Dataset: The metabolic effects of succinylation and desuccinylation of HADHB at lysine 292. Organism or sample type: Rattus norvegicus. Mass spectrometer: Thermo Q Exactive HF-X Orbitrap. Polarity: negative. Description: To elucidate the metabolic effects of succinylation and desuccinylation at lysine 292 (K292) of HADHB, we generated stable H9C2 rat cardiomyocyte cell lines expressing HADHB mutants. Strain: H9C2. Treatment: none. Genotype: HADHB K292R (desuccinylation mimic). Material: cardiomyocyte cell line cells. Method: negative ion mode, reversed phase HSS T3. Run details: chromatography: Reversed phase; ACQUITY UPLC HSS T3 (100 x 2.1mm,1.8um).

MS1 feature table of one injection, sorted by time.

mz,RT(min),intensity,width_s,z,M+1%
219.066,4.40,6.3e5,7,-,-
153.091,4.40,6.0e5,13,-,-
442.015,4.41,9.2e5,38,-,-
251.111,4.41,6.0e5,4,-,-
165.091,4.41,5.5e5,7,-,-
180.989,4.41,4.7e5,8,-,-
166.013,4.43,4.2e6,7,-,-
178.972,4.43,4.1e6,56,-,-
427.165,4.43,1.4e6,4,-,-
195.065,4.43,1.3e6,4,-,-
297.443,4.43,1.2e6,43,-,-
387.148,4.43,1.2e6,4,-,-
449.148,4.43,8.3e5,4,-,-
149.024,4.43,7.8e5,7,-,-
123.008,4.43,7.2e5,12,-,-
139.112,4.43,7.1e5,8,-,-
112.998,4.43,5.7e5,16,-,-
180.066,4.43,5.1e5,8,-,-
82.297,4.43,4.2e5,4,-,-
356.127,4.44,5.6e6,7,1,16
177.055,4.44,4.2e6,6,-,-
623.260,4.44,3.5e6,4,1,25
113.059,4.44,3.0e6,6,-,-
179.034,4.44,1.1e6,10,-,-
343.206,4.44,9.6e5,4,-,-
411.194,4.44,8.3e5,4,-,-
196.025,4.44,7.6e5,8,-,-
245.139,4.44,7.5e5,4,-,-
265.107,4.44,5.3e5,7,-,-
267.089,4.44,4.5e5,6,-,-
602.201,4.45,1.4e6,4,-,-
133.065,4.45,1.1e6,7,-,-
264.127,4.45,8.7e5,4,-,-
303.089,4.45,8.0e5,8,-,-
382.550,4.45,6.7e5,13,-,-
294.137,4.45,6.6e5,5,-,-
506.691,4.46,4.2e6,4,2,56
282.966,4.46,1.2e6,68,-,-
331.058,4.46,7.8e5,4,-,-
353.012,4.46,7.3e5,4,-,-
118.931,4.46,5.6e5,7,-,-
174.946,4.46,5.3e5,13,-,-
153.055,4.46,4.9e5,10,-,-
136.099,4.46,4.7e5,11,-,-
299.025,4.48,2.4e6,5,-,-
171.065,4.48,1.3e6,20,-,-
162.893,4.48,7.5e5,17,-,-
159.893,4.48,5.6e5,15,-,-
301.023,4.48,4.6e5,4,-,-
243.010,4.49,4.5e6,20,-,-
126.071,4.49,1.5e6,5,-,-
223.018,4.49,1.0e6,6,-,-
181.086,4.49,7.6e5,17,-,-
125.059,4.49,7.4e5,7,-,-
192.958,4.49,6.3e5,17,-,-
91.028,4.49,4.7e5,7,-,-
126.030,4.49,4.4e5,3,-,-
207.105,4.50,5.2e6,5,-,-
208.007,4.50,2.1e6,5,-,-
255.123,4.50,1.3e6,9,-,-
211.097,4.50,9.9e5,14,-,-
289.009,4.50,9.4e5,28,-,-
132.991,4.50,9.1e5,20,-,-
88.011,4.50,5.6e5,15,-,-
299.007,4.50,4.7e5,4,-,-
136.891,4.50,4.3e5,10,-,-
118.968,4.51,1.7e6,58,-,-
158.089,4.51,9.4e5,6,-,-
183.991,4.53,1.6e6,19,-,-
99.008,4.53,1.5e6,136,-,-
195.102,4.53,7.3e5,11,-,-
308.957,4.54,1.6e6,37,-,-
294.480,4.54,1.4e6,65,-,-
102.019,4.54,7.9e5,97,-,-
207.960,4.55,1.9e6,4,-,-
150.484,4.55,1.9e6,5,-,-
149.520,4.55,1.6e6,4,-,-
269.961,4.55,1.1e6,5,-,-
208.930,4.55,1.1e6,23,-,-
185.978,4.55,8.0e5,3,-,-
177.040,4.55,7.9e5,23,-,-
157.050,4.55,7.9e5,49,-,-
251.093,4.55,7.0e5,5,-,-
579.024,4.55,7.0e5,19,-,-
149.046,4.56,1.2e6,43,-,-
146.982,4.56,1.0e6,25,-,-
141.009,4.56,8.5e5,4,-,-
108.020,4.56,8.4e5,6,-,-
277.016,4.58,4.9e6,4,-,-
225.025,4.58,4.6e6,4,-,-
225.007,4.58,4.3e6,5,-,-
301.060,4.58,2.3e6,4,-,-
279.012,4.58,1.6e6,6,-,-
191.055,4.58,7.8e5,12,-,-
155.034,4.58,5.7e5,19,-,-
273.079,4.59,6.7e5,5,-,-
124.039,4.60,1.2e6,101,-,-
96.964,4.60,1.2e6,4,-,-
101.019,4.60,5.7e5,4,-,-
299.026,4.61,4.0e6,4,1,28
